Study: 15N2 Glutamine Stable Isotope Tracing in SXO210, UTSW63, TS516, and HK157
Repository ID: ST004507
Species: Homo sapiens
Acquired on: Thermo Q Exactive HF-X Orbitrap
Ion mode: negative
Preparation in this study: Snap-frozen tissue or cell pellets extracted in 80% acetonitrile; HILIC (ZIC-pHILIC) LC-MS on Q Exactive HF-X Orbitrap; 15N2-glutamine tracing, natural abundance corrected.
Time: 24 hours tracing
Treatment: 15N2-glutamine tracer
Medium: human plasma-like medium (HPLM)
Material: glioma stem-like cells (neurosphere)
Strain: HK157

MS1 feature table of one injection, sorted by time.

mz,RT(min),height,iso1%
194.956,13.06,4.4e4,-
121.039,13.08,3.6e4,-
156.990,13.12,7.0e5,-
329.924,13.14,1.8e5,-
410.987,13.14,3.5e4,-
454.873,13.16,5.2e4,-
143.021,13.16,3.9e4,-
354.921,13.16,3.6e4,-
452.884,13.18,5.2e4,-
95.025,13.20,4.1e4,-
384.959,13.22,7.1e4,-
169.030,13.24,1.2e5,-
556.869,13.24,7.6e4,-
168.994,13.26,5.0e4,-
178.972,13.26,4.9e4,-
384.957,13.26,4.1e4,-
156.991,13.30,5.9e5,-
168.985,13.32,9.4e4,-
426.961,13.34,4.1e4,-
224.850,13.36,6.1e4,-
196.904,13.36,5.0e4,-
392.917,13.41,1.0e5,-
251.947,13.41,6.1e4,-
168.993,13.41,5.4e4,-
146.966,13.41,4.2e4,-
384.985,13.47,4.8e4,-
456.857,13.47,3.8e4,-
392.863,13.47,3.6e4,-
370.881,13.49,2.5e5,22
474.866,13.49,1.1e5,-
173.104,13.51,4.3e5,7
255.107,13.51,1.1e5,-
131.082,13.53,1.2e5,-
286.912,13.53,1.0e5,-
180.017,13.53,9.5e4,-
297.153,13.57,4.7e4,-
119.037,13.57,3.6e4,-
99.006,13.59,5.1e5,-
76.970,13.61,1.2e5,-
384.958,13.61,6.9e4,-
